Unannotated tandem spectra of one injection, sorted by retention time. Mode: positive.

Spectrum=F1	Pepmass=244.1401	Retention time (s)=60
              Ion m/z    Relative intensity
-------------------------------------------
              83.0220                     6
              83.0576                     4
              84.0173                    13
              85.0012                   100
              99.0194                     6
             101.0334                     6
             118.0410                     4
             118.0975                     6
             130.0261                    12
             132.0549                     4
             144.0584                     5
             144.0846                     8
             187.0801                     5
             229.1429                     6
             230.1219                     8
             244.1375                     5

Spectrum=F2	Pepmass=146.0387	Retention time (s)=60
              Ion m/z    Relative intensity
-------------------------------------------
              70.0362                     7
              77.0094                     5
              89.0123                     8
              90.0201                     7
              91.0279                   100
              92.0312                     8
             115.0301                    19
             116.0324                    12
             117.0341                    65
             118.0412                    57
             119.0426                     9
             127.0304                     4
             142.0424                     6
             143.0510                    30
             144.0590                    40
             146.0383                     6

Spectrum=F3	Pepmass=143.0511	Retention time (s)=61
              Ion m/z    Relative intensity
-------------------------------------------
              70.0365                    13
              85.0386                     7
              89.0116                     8
              90.0184                     5
              91.0276                    27
             115.0299                   100
             116.0346                     9
             117.0335                    43
             118.0408                    19
             127.0311                     9
             128.0276                     6
             140.0264                     6
             141.0362                     7
             143.0511                    69

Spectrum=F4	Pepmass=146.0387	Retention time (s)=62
              Ion m/z    Relative intensity
-------------------------------------------
              70.0363                    12
              84.0170                     5
              85.0369                     6
              89.0116                     7
              90.0209                     8
              91.0276                   100
              92.0316                     6
             103.0284                     5
             115.0302                    25
             116.0333                    13
             117.0333                    78
             118.0409                    77
             119.0454                     5
             128.0301                     5
             142.0432                     6
             143.0511                    39
             144.0587                    35
             146.0386                    11

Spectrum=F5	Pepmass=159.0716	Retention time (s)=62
              Ion m/z    Relative intensity
-------------------------------------------
              72.0511                    16
              90.0202                     6
              91.0281                     4
             103.0302                     6
             105.0453                     9
             115.0294                    63
             116.0344                     7
             117.0331                   100
             118.0396                    14
             130.0419                    97
             131.0474                    18
             132.0577                    79
             133.0622                     9
             140.0262                     6
             142.0430                    40
             143.0456                     7
             157.0563                     6
             159.0724                    15

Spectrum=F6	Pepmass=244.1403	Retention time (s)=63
              Ion m/z    Relative intensity
-------------------------------------------
              72.0531                     6
              83.0216                    11
              84.0174                    24
              85.0016                   100
              99.0197                     9
             102.0278                     4
             118.0979                     9
             121.0051                     5
             127.0122                     5
             130.0260                     7
             138.0005                     4
             144.0778                     6
             159.0685                     5
             183.1321                     4
             185.0618                     7
             229.1467                     7
             230.1196                    11

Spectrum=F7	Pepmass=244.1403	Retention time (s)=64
              Ion m/z    Relative intensity
-------------------------------------------
              70.0341                     5
              84.0168                    13
              84.0546                     4
              85.0013                   100
              86.0033                     5
              93.0095                     5
              99.0207                     6
             130.0267                    12
             144.0786                    12
             168.9940                     5
             175.0165                     5
             180.0504                     4
             184.1169                     5
             185.0644                    13
             187.0816                     5
             230.1219                     6

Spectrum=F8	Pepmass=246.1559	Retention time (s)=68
              Ion m/z    Relative intensity
-------------------------------------------
              72.0508                     7
              83.0195                     4
              84.0184                     7
              85.0008                   100
              99.0195                    22
             102.0300                    13
             118.0994                     5
             129.0520                     5
             130.0284                     4
             144.0795                    11
             154.0517                     5
             154.9795                     4
             182.0439                     5
             190.0620                     4
             229.1389                     4
             246.1553                     7

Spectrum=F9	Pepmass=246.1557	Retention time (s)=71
              Ion m/z    Relative intensity
-------------------------------------------
              83.0222                     8
              85.0014                   100
              86.0041                     4
              99.0182                    21
             101.0323                     4
             102.0296                     6
             127.0168                     5
             144.0818                     8
             187.0775                    12
             246.1546                     7

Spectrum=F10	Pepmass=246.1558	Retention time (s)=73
              Ion m/z    Relative intensity
-------------------------------------------
              81.0058                     7
              83.0224                    11
              85.0013                   100
              86.0045                     7
              86.0687                     6
              87.0151                     4
              99.0193                    18
             102.0303                    15
             107.0242                     4
             121.0052                     7
             127.0136                    12
             130.0306                     4
             144.0788                     8
             156.0586                    13
             184.0806                     8
             185.0642                     7
             187.0092                     4
             187.0771                    14
             246.1565                     6

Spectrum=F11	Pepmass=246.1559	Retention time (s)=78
              Ion m/z    Relative intensity
-------------------------------------------
              83.0211                     5
              85.0015                   100
              86.0033                     4
              99.0179                     9
             144.0809                    11
             187.0776                    12
             246.1547                     8

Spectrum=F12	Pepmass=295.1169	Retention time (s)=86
              Ion m/z    Relative intensity
-------------------------------------------
              84.0184                    23
             102.0295                     6
             103.0291                    14
             107.0240                    13
             119.0214                     6
             120.0570                   100
             121.0030                     8
             121.0610                    12
             130.0430                    10
             131.0275                    11
             132.0590                     7
             136.0520                     7
             151.0190                     6
             166.0666                    17
             186.0722                    12
             192.0714                    10
             196.9945                     6
             202.9807                     6
             203.0669                     6
             217.0174                     6
             220.9929                    31
             226.9935                     6
             232.0792                    13
             239.0552                     8
             262.0782                     7
             263.0815                     8

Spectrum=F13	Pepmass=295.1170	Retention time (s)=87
              Ion m/z    Relative intensity
-------------------------------------------
              84.0169                    17
             103.0301                    19
             107.0231                     5
             120.0568                   100
             121.0604                    15
             130.0287                    13
             130.0614                     5
             131.0272                    13
             132.0587                     6
             166.0642                     7
             171.0130                     7
             185.0875                     5
             186.0733                    15
             189.1062                     5
             204.9955                     6
             206.9836                     6
             220.0866                     5
             220.9923                    20
             232.0804                     8
             235.0083                     5
             261.0168                     7
             262.0782                     5

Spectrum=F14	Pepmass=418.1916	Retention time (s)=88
              Ion m/z    Relative intensity
-------------------------------------------
             137.0009                    71
             194.0636                   100
             195.0654                    12
             208.0825                    16
             265.1412                     9
             282.1697                    12
             283.1706                     6
             401.1606                     5
             418.1895                    37

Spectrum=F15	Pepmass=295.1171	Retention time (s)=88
              Ion m/z    Relative intensity
-------------------------------------------
              79.0272                     4
              84.0179                    20
             103.0271                     7
             107.0253                     5
             120.0567                   100
             121.0619                    16
             140.9798                     5
             153.0099                     5
             166.0666                    27
             176.9976                     5
             186.0734                    14
             187.0742                     4
             189.0209                     5
             204.9969                     5
             217.0485                     4
             220.9911                    26
             232.0790                     8
             235.0079                     7
             260.0449                     4
             263.0834                     4

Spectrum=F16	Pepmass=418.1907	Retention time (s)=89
              Ion m/z    Relative intensity
-------------------------------------------
             137.0014                    37
             138.0031                     4
             144.0581                     4
             194.0631                   100
             195.0653                    10
             208.0802                     5
             265.1372                     9
             282.1680                    13
             418.1912                    24

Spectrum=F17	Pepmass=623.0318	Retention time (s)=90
              Ion m/z    Relative intensity
-------------------------------------------
             269.9244                     4
             289.9323                     6
             290.9163                     4
             291.9297                     4
             329.9458                     4
             331.9448                     9
             351.9522                     8
             353.9458                     5
             373.9555                     4
             393.9655                    16
             395.9586                     4
             411.9741                     4
             413.9711                    10
             415.9664                    10
             455.9853                    19
             457.9781                     4
             475.9897                    17
             477.9851                    34
             540.0041                    86
             541.0059                    11
             558.0142                    29
             559.0218                     5
             623.0321                   100

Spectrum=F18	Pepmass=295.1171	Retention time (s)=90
              Ion m/z    Relative intensity
-------------------------------------------
              84.0172                     8
             103.0284                     7
             120.0569                   100
             121.0604                     7
             131.0263                     6
             166.0652                    13
             186.0708                     5
             220.9933                    11
             232.0820                     7

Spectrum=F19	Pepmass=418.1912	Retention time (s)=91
              Ion m/z    Relative intensity
-------------------------------------------
             137.0009                    48
             144.0580                     8
             194.0633                   100
             195.0640                     8
             208.0791                     9
             211.0923                     4
             265.1404                     6
             282.1704                    15
             418.1916                    28

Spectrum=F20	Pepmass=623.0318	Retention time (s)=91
              Ion m/z    Relative intensity
-------------------------------------------
             287.9381                     5
             289.9312                     9
             290.9156                     4
             291.9276                     4
             329.9483                     5
             331.9441                    12
             351.9528                     8
             353.9470                     5
             393.9638                    20
             395.9600                     4
             413.9693                    14
             415.9660                    10
             455.9841                    19
             457.9790                     6
             475.9893                    17
             477.9855                    34
             478.9856                     4
             540.0037                    83
             541.0081                    10
             558.0156                    30
             623.0314                   100

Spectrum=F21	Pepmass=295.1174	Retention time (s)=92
              Ion m/z    Relative intensity
-------------------------------------------
              84.0167                    11
             103.0302                     5
             107.0236                     6
             120.0572                   100
             121.0610                     8
             130.0272                     6
             132.0598                     5
             144.0584                     5
             166.0657                    16
             178.0005                     4
             186.0749                    15
             220.9915                    14
             232.0818                     9
             278.0875                     4

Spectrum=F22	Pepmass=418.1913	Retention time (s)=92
              Ion m/z    Relative intensity
-------------------------------------------
             137.0021                    57
             144.0602                     6
             194.0635                   100
             195.0665                    13
             208.0795                    11
             265.1385                    12
             282.1696                    16
             418.1909                    31

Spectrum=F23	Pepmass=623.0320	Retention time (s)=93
              Ion m/z    Relative intensity
-------------------------------------------
             289.9313                     8
             290.9170                     4
             329.9479                     4
             331.9437                     9
             351.9526                     9
             373.9596                     4
             393.9640                    18
             395.9592                     4
             413.9717                    13
             415.9664                    10
             455.9828                    16
             457.9820                     5
             475.9887                    16
             477.9860                    32
             478.9833                     4
             540.0036                    82
             541.0060                     9
             558.0156                    27
             559.0137                     4
             623.0316                   100

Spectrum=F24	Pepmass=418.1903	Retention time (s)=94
              Ion m/z    Relative intensity
-------------------------------------------
             137.0026                    40
             138.0067                     7
             144.0598                     4
             194.0637                   100
             195.0680                    15
             208.0803                    10
             265.1400                     7
             282.1694                    17
             418.1910                    22

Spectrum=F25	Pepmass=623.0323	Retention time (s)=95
              Ion m/z    Relative intensity
-------------------------------------------
             289.9300                     5
             329.9496                     4
             331.9450                     8
             351.9528                     7
             353.9470                     4
             393.9633                    16
             413.9701                    13
             415.9668                    13
             455.9826                    14
             457.9758                     4
             475.9904                    18
             477.9851                    30
             540.0040                    79
             541.0063                     8
             558.0150                    27
             623.0316                   100

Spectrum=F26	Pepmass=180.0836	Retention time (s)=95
              Ion m/z    Relative intensity
-------------------------------------------
              91.0277                    14
              93.0432                     7
             103.0290                    55
             104.0330                     4
             120.0571                   100
             121.0400                    10

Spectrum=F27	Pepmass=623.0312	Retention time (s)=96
              Ion m/z    Relative intensity
-------------------------------------------
             289.9326                     6
             290.9168                     4
             331.9444                     9
             333.9385                     4
             351.9508                     6
             353.9495                     4
             393.9647                    15
             395.9595                     4
             413.9720                    10
             415.9651                     8
             455.9843                    16
             457.9774                     6
             475.9905                    20
             477.9838                    33
             478.9880                     5
             540.0040                    80
             541.0057                    10
             558.0153                    27
             559.0226                     4
             623.0318                   100

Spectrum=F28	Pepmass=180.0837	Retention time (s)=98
              Ion m/z    Relative intensity
-------------------------------------------
              77.0106                     5
              91.0275                     7
              93.0418                     5
             103.0288                    49
             120.0569                   100
             121.0400                     4
             121.0591                    14

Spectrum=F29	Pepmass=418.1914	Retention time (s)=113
              Ion m/z    Relative intensity
-------------------------------------------
             137.0015                    56
             194.0633                   100
             195.0661                    10
             208.0799                    10
             265.1397                     7
             282.1696                    16
             418.1910                    21

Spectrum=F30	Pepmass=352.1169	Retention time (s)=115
              Ion m/z    Relative intensity
-------------------------------------------
              95.0330                     5
              97.0026                    16
             136.0393                   100
             137.0432                     7
             139.0173                    13
             204.0508                     8
             251.1627                    11

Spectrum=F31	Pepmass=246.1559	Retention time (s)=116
              Ion m/z    Relative intensity
-------------------------------------------
              85.0014                   100
              86.0058                     4
             144.0807                    10
             187.0775                     8
             246.1556                    13

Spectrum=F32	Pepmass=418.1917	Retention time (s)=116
              Ion m/z    Relative intensity
-------------------------------------------
             137.0015                    54
             194.0636                   100
             195.0668                    15
             208.0811                    10
             265.1416                    11
             282.1689                    21
             418.1908                    28

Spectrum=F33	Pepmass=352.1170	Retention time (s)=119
              Ion m/z    Relative intensity
-------------------------------------------
              97.0020                    13
             136.0395                   100
             251.1619                    10

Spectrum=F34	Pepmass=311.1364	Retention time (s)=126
              Ion m/z    Relative intensity
-------------------------------------------
              97.0062                     5
             132.0584                     5
             136.0376                    17
             143.0303                     5
             151.0187                    15
             174.0552                     5
             181.0312                     7
             194.0060                     9
             195.0856                     5
             203.0187                     5
             204.0157                    14
             204.0481                     7
             205.0027                    11
             207.0522                     5
             209.1129                     5
             236.0373                     5
             243.0081                     5
             311.1351                   100

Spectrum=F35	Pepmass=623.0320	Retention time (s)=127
              Ion m/z    Relative intensity
-------------------------------------------
             289.9312                     4
             331.9443                     8
             351.9529                     7
             373.9607                     4
             393.9640                    16
             413.9710                    10
             415.9648                     7
             455.9816                    15
             457.9815                     4
             475.9890                    17
             477.9851                    31
             478.9807                     4
             540.0037                    77
             541.0089                     9
             558.0160                    21
             623.0331                   100

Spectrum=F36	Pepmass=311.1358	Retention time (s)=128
              Ion m/z    Relative intensity
-------------------------------------------
              95.0226                     5
             130.9802                     6
             133.0432                    10
             136.0380                     8
             137.0459                     6
             148.9688                     5
             155.0420                     5
             178.0045                     4
             181.0307                    29
             193.0305                     5
             204.0110                     9
             204.9906                     7
             209.0317                     7
             212.0928                     4
             222.0255                     5
             227.0896                     4
             235.0069                     7
             291.0794                     5
             311.1369                   100

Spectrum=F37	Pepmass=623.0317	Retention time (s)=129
              Ion m/z    Relative intensity
-------------------------------------------
             125.9680                     5
             289.9310                     5
             290.9147                     5
             331.9439                    11
             333.9395                     4
             351.9509                     8
             353.9469                     4
             393.9645                    22
             395.9585                     4
             413.9714                    13
             415.9660                    11
             455.9833                    16
             457.9794                     5
             475.9888                    18
             477.9849                    33
             540.0040                    83
             541.0065                    11
             558.0154                    32
             623.0313                   100

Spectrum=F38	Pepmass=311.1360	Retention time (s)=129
              Ion m/z    Relative intensity
-------------------------------------------
             105.0431                     7
             132.0563                     8
             136.0362                     9
             137.0394                    10
             151.0177                    10
             166.0132                     5
             176.0512                     6
             179.0116                     8
             181.0316                    17
             193.0355                    14
             204.0117                    22
             204.0496                     7
             204.9958                     8
             205.0150                     7
             209.0277                    12
             221.0196                     6
             232.0076                     7
             236.0346                     9
             311.1357                   100

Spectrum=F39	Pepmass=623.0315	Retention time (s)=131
              Ion m/z    Relative intensity
-------------------------------------------
             274.9189                     4
             289.9328                     6
             329.9494                     4
             331.9440                    12
             351.9537                     7
             353.9473                     5
             393.9653                    17
             395.9596                     5
             413.9697                    12
             415.9672                    11
             455.9841                    17
             457.9795                     4
             475.9895                    18
             477.9859                    29
             478.9853                     4
             540.0043                    79
             541.0056                     8
             558.0153                    23
             623.0329                   100

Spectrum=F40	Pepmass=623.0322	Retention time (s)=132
              Ion m/z    Relative intensity
-------------------------------------------
             289.9312                     6
             291.9256                     4
             329.9482                     4
             331.9467                    10
             351.9519                     8
             353.9429                     4
             373.9593                     4
             393.9637                    18
             395.9626                     4
             413.9719                     9
             415.9685                     9
             455.9836                    15
             457.9796                     5
             475.9884                    17
             477.9860                    29
             540.0037                    77
             541.0059                     9
             558.0142                    27
             623.0325                   100

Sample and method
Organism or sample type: Polyozellus atrolazulins
Mass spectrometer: impact HD
Study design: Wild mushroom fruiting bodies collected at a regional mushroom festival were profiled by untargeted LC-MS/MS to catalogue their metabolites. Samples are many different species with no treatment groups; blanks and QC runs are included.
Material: mushroom fruiting body tissue
Extract: methanol
Setting: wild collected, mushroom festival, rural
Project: Mount Pisgah Mushrooms 2019 Samples
